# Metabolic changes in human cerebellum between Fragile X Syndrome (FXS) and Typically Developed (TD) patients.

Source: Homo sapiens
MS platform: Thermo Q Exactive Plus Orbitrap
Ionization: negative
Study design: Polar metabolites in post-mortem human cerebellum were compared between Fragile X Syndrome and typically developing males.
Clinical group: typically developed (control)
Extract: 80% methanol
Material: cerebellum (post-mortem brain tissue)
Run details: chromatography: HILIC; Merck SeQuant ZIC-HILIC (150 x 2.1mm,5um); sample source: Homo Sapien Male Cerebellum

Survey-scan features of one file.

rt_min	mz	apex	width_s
2.84	161.046	9.3e4	7
2.84	134.071	9.3e4	7
2.84	210.078	8.9e4	7
2.84	213.089	8.6e4	7
2.84	160.051	8.5e4	6
2.84	184.062	8.5e4	6
2.84	166.061	8.2e4	6
2.84	225.089	7.8e4	4
2.84	123.019	7.7e4	7
2.84	100.039	7.6e4	13
2.84	200.094	6.8e4	6
2.84	228.089	6.6e4	4
2.84	201.077	6.1e4	6
2.84	113.034	6.0e4	9
2.84	127.050	5.8e4	7
2.84	239.105	5.3e4	4
2.84	94.029	5.2e4	12
2.84	151.050	5.2e4	6
2.84	230.104	4.7e4	4
2.84	112.039	4.6e4	18
2.84	71.012	3.9e4	110
2.84	243.100	3.8e4	6
2.84	242.105	3.5e4	4
2.84	97.028	3.5e4	15
2.84	266.116	3.5e4	4
2.84	172.142	3.5e4	42
2.84	141.066	3.5e4	10
2.84	229.084	3.4e4	4
2.84	226.073	3.1e4	4
2.84	100.003	2.9e4	19
2.87	75.007	1.6e5	60
2.87	173.082	1.2e5	7
2.87	136.996	3.8e4	53
2.87	113.060	3.7e4	168
2.89	121.028	2.1e5	23
2.89	146.965	1.9e5	32
2.89	148.039	8.5e4	12
2.89	188.986	7.4e4	7
2.90	319.990	2.8e4	31
2.94	132.048	1.1e5	9
2.94	207.139	3.2e4	41
2.94	216.143	3.0e4	20
2.97	183.967	3.4e4	137
2.97	144.974	2.8e4	7
2.99	180.015	1.2e5	16
2.99	235.109	4.8e4	51
2.99	113.023	2.8e4	13
3.02	132.048	1.2e5	9
3.02	155.070	2.8e4	20
3.04	215.140	2.5e5	50
3.04	188.092	1.5e5	31
3.06	131.035	1.7e5	6
3.06	150.066	1.7e5	15
3.06	186.078	1.7e5	6
3.06	178.050	1.6e5	22
3.06	202.073	7.5e4	6
3.06	149.046	7.2e4	9
3.06	172.062	7.2e4	7
3.06	225.089	6.7e4	3
3.06	190.073	5.9e4	6
3.06	187.062	5.9e4	6
3.06	210.078	5.3e4	9
3.06	152.046	5.1e4	6
3.06	165.077	4.5e4	7
3.06	160.051	4.3e4	7
3.06	161.082	4.2e4	4
3.06	135.055	3.8e4	6
3.06	201.077	3.5e4	7
3.06	216.089	3.4e4	6
3.06	164.082	3.4e4	7
3.06	146.035	3.2e4	13
3.06	138.030	2.9e4	6
3.06	166.061	2.9e4	15
3.09	188.035	3.6e4	9
3.11	146.024	2.3e5	13
3.11	142.050	6.4e4	32
3.11	122.032	3.1e4	23
3.14	289.980	1.4e5	26
3.14	137.060	3.2e4	51
3.14	264.107	1.1e5	35
3.16	133.991	2.2e5	13
3.16	148.043	5.1e4	26
3.19	75.007	1.5e5	94
3.19	217.854	3.3e4	70
3.21	326.100	6.5e4	35
3.21	93.000	3.1e4	7
3.21	72.008	2.9e4	15
3.23	131.035	9.0e4	10
3.23	199.097	3.0e4	17
3.23	164.082	2.8e4	7
3.24	245.093	3.7e4	16
3.26	363.029	1.7e5	37
3.26	158.081	4.5e4	26
3.26	919.487	4.3e4	13
3.26	201.113	2.8e4	26
3.28	146.024	2.3e5	9
3.28	133.991	2.3e5	25
3.28	926.486	4.2e4	23
3.28	199.133	4.1e4	168
3.28	213.124	3.0e4	23
3.31	202.127	1.2e5	32
3.31	152.923	2.8e4	31
3.33	926.988	4.2e4	18
3.33	151.039	3.4e4	32
3.36	101.060	1.7e5	169
3.36	147.067	1.2e5	7
3.36	151.050	9.8e4	15
3.36	213.089	7.8e4	7
3.36	202.073	7.0e4	6
3.36	172.062	6.1e4	7
3.36	146.035	4.6e4	7
3.36	212.094	4.3e4	6
3.36	135.055	4.2e4	6
3.36	214.073	4.2e4	4
3.38	125.035	1.0e5	13
3.38	321.019	6.3e4	22
3.38	134.071	4.6e4	7
3.38	170.081	4.2e4	26
3.38	186.113	3.3e4	31
3.40	146.024	2.2e5	7
3.40	301.050	1.1e5	32
3.40	176.038	9.9e4	20
3.40	265.120	7.8e4	47
3.40	146.027	6.5e4	19
3.40	206.046	4.0e4	107
3.40	113.023	3.1e4	18
3.43	261.125	3.3e4	39
3.43	107.049	2.8e4	26
3.45	203.049	3.9e4	23
3.48	146.024	2.3e5	7
3.50	219.081	6.4e4	56
3.50	222.096	5.6e4	25
3.50	113.034	4.4e4	19
3.50	169.086	3.0e4	9
3.50	102.055	2.8e4	6
3.50	144.974	2.8e4	29
3.53	316.151	4.8e4	28
3.53	139.075	3.5e4	15
3.55	150.066	2.6e5	6
3.55	121.051	2.5e5	6
3.55	147.067	2.4e5	6
3.55	90.008	2.3e5	156
3.55	175.062	2.2e5	6
3.55	162.066	2.2e5	6
3.55	122.035	2.1e5	6
3.55	198.078	2.1e5	6
3.55	189.077	1.9e5	6
3.55	124.050	1.7e5	6
3.55	172.062	1.7e5	6
3.55	177.077	1.7e5	6
3.55	202.073	1.5e5	6
3.55	149.046	1.5e5	6
3.55	187.062	1.5e5	6
3.55	173.046	1.5e5	6
3.55	146.071	1.5e5	6
3.55	144.056	1.5e5	6
3.55	173.082	1.5e5	6
3.55	213.089	1.4e5	6
3.55	161.046	1.4e5	6
3.55	210.078	1.3e5	6
3.55	116.024	1.2e5	4
3.55	225.089	1.2e5	3
3.55	146.035	1.2e5	6
3.55	185.082	1.1e5	19
3.55	200.094	1.1e5	6
3.55	160.051	1.1e5	6
3.55	184.062	1.1e5	6
3.55	165.077	1.1e5	6
3.55	216.089	1.0e5	6
3.55	237.090	1.0e5	3
3.55	212.094	1.0e5	6
3.55	201.078	1.0e5	6
3.55	190.073	1.0e5	6
3.55	196.062	9.9e4	6
3.55	158.046	9.8e4	4
3.55	203.093	9.8e4	6
3.55	93.008	9.5e4	6
3.55	228.089	8.6e4	3
3.55	108.019	8.5e4	6
3.55	119.024	8.4e4	6
3.55	133.040	8.3e4	6
3.55	161.082	7.9e4	6
3.55	191.057	7.8e4	6
3.55	96.055	7.8e4	6
3.55	164.046	7.8e4	6
3.55	243.100	7.7e4	3
3.55	191.093	7.6e4	6
3.55	230.104	7.1e4	4
3.55	164.082	7.0e4	6
3.55	108.055	6.7e4	6
3.55	229.084	6.6e4	4
3.55	204.088	6.5e4	6
3.55	239.105	6.4e4	3
3.55	150.030	6.3e4	7
3.55	242.104	5.9e4	4
3.55	166.061	5.9e4	9
3.55	176.082	5.6e4	6
3.55	241.084	5.5e4	4
3.55	255.100	5.5e4	4
3.55	224.094	5.3e4	4
3.55	179.057	5.2e4	4
3.55	226.073	5.1e4	3
3.55	138.030	5.0e4	6
3.55	143.035	5.0e4	6
3.55	227.104	4.5e4	20
3.55	110.024	4.5e4	22
3.55	223.073	4.4e4	4
3.55	222.078	4.0e4	6
3.55	257.116	3.9e4	4
3.55	240.089	3.7e4	4
3.55	220.147	3.6e4	36
3.55	232.084	3.6e4	6
3.55	138.909	3.5e4	73
3.55	269.116	3.5e4	4
3.55	266.116	3.4e4	3
3.55	264.101	3.3e4	3
3.55	244.084	3.3e4	3
3.55	220.084	3.3e4	4
3.55	226.109	3.1e4	3
3.55	231.100	3.0e4	6
3.58	331.061	2.1e5	42
3.58	279.135	8.2e4	38
3.60	129.029	3.9e4	10
3.60	144.110	3.6e4	108
3.62	146.024	2.3e5	7
3.62	332.062	3.5e4	38
3.65	92.024	2.2e5	6
3.65	87.044	1.8e5	298
3.65	150.066	1.7e5	7
3.65	138.066	1.4e5	6
3.65	152.046	7.7e4	6
3.65	201.906	4.8e4	82
3.65	127.050	4.6e4	13
3.65	139.050	4.5e4	20
3.65	223.073	2.9e4	7
3.65	294.131	2.8e4	31
3.67	146.965	1.9e5	25
3.72	156.920	2.8e4	22
3.75	146.965	1.8e5	12
3.75	119.024	3.3e4	6
3.75	168.066	3.0e4	13
3.77	210.078	4.7e4	6
3.77	216.089	4.0e4	13
3.77	200.093	3.8e4	10
3.77	184.062	3.5e4	15
3.77	227.067	3.3e4	15
3.77	164.082	3.2e4	7
3.77	146.054	2.9e4	7
3.80	121.028	2.0e5	10
3.80	116.024	3.6e4	9
3.80	136.996	3.4e4	10
3.80	140.045	3.2e4	15
3.80	174.077	3.0e4	9
3.80	135.030	2.9e4	13
3.80	147.027	2.9e4	56
3.82	177.022	1.7e5	16
3.82	283.083	4.2e4	22
3.82	114.055	3.7e4	29
3.82	169.086	3.4e4	41
3.84	152.001	1.2e5	12
3.84	291.959	7.5e4	19
3.84	137.060	3.5e4	13
3.87	292.131	8.6e4	37
3.87	191.082	6.4e4	20
3.87	246.008	5.2e4	10
3.87	351.029	3.4e4	45
3.87	110.975	3.0e4	34
3.89	95.984	4.1e4	104
3.92	131.035	1.5e5	16
3.92	160.051	5.7e4	15
3.92	146.035	5.3e4	15
3.92	137.060	3.9e4	13
3.92	135.055	3.8e4	15
3.92	158.046	3.7e4	7
3.92	138.019	2.8e4	10
3.94	91.021	2.1e5	6
3.94	251.104	1.6e5	47
3.94	255.089	4.9e4	22
3.94	210.994	3.2e4	9
3.97	114.933	2.0e5	61
3.97	121.028	1.8e5	10
3.97	320.074	4.5e4	12
3.97	155.070	3.1e4	26
3.99	146.024	2.3e5	31
3.99	150.066	1.5e5	19
3.99	172.062	7.0e4	19
3.99	228.089	4.7e4	4
3.99	355.199	3.1e4	23
4.01	91.021	2.3e5	34
4.01	96.968	3.1e4	73
4.01	133.059	2.9e4	20
4.04	233.060	3.8e4	20
4.04	355.188	2.8e4	56
4.06	188.111	2.6e5	28
4.06	121.028	2.1e5	38
4.06	139.006	2.8e4	15
4.09	143.118	4.5e4	31
4.09	169.122	3.8e4	66
4.09	97.028	3.5e4	7
4.09	173.117	3.2e4	25
4.09	252.088	1.0e5	18
4.11	133.991	2.5e5	6
4.11	130.040	1.8e5	7
4.11	159.067	1.6e5	7
4.11	278.115	1.5e5	28
4.11	118.040	1.3e5	7
4.11	147.067	1.3e5	7
4.11	121.051	1.3e5	7
4.11	189.077	9.7e4	22
4.11	144.056	9.3e4	7
4.11	213.089	9.2e4	7
4.11	190.073	7.5e4	6
4.11	173.046	7.1e4	7
4.11	209.090	6.3e4	25
4.11	216.089	6.0e4	7
4.11	166.061	5.9e4	12
4.11	164.046	5.4e4	9
4.11	150.030	5.3e4	6
4.11	200.093	5.1e4	6
4.11	133.040	4.4e4	6
4.11	191.093	4.3e4	13
4.11	203.093	4.1e4	12
4.11	119.024	4.0e4	9
4.11	174.066	3.9e4	6
4.11	135.055	3.9e4	6
4.11	196.062	3.8e4	6
4.11	158.046	3.7e4	7
4.11	188.057	3.6e4	6
4.11	100.003	3.0e4	12
4.11	200.057	2.9e4	7
4.14	92.024	2.4e5	7
4.14	136.051	2.4e5	7
4.14	134.035	2.3e5	7
4.14	89.023	2.3e5	92
4.14	131.035	2.2e5	7
4.14	171.067	2.2e5	7
4.14	82.028	2.2e5	7
4.14	186.078	2.1e5	7
4.14	157.051	2.0e5	7
4.14	123.055	2.0e5	7
4.14	163.062	1.9e5	7
4.14	122.035	1.8e5	7
4.14	124.050	1.7e5	7
4.14	133.051	1.6e5	7
4.14	175.062	1.5e5	7
4.14	107.024	1.4e5	7
4.14	111.055	1.4e5	7
4.14	138.066	1.4e5	7
4.14	99.019	1.3e5	9
4.14	177.077	1.2e5	7
4.14	198.078	1.1e5	7
4.14	114.018	1.1e5	16
4.14	110.035	1.0e5	7
4.14	149.046	9.5e4	7
4.14	95.024	9.3e4	7
4.14	172.062	9.0e4	6
4.14	146.071	8.7e4	7
4.14	108.019	8.7e4	7
4.14	202.073	7.9e4	6
4.14	210.078	7.7e4	7
4.14	93.008	7.5e4	7
4.14	134.071	7.3e4	13
4.14	161.045	7.2e4	16
4.14	108.055	6.9e4	7
4.14	184.062	6.5e4	7
4.14	201.077	6.0e4	10
4.14	116.024	6.0e4	7
4.14	160.051	5.9e4	7
4.14	161.082	5.7e4	20
4.14	228.089	5.6e4	4
4.14	96.055	5.6e4	6
4.14	183.067	5.6e4	6
4.14	162.022	5.5e4	16
4.14	139.050	5.5e4	6
4.14	165.077	5.4e4	7
4.14	123.019	5.3e4	13
4.14	212.094	4.9e4	6
4.14	135.066	4.7e4	6
4.14	138.030	4.5e4	6
4.14	204.089	4.2e4	6
4.14	214.073	3.9e4	9
4.14	127.050	3.9e4	12
4.14	94.003	3.7e4	7
4.14	162.078	3.6e4	6
4.14	229.084	3.6e4	6
4.14	243.100	3.4e4	6
4.14	242.104	3.1e4	6
4.14	162.030	2.9e4	15
4.14	199.062	2.9e4	7
4.14	176.082	2.8e4	6
4.14	110.024	2.8e4	35
4.16	84.008	1.8e5	20
4.16	272.087	3.2e4	24
4.19	288.035	3.9e4	22
4.19	279.118	3.1e4	19
4.21	168.066	5.4e4	16
4.21	268.150	3.4e4	26
4.21	135.944	2.9e4	51
4.21	249.063	7.7e4	10
4.23	83.024	2.4e5	6
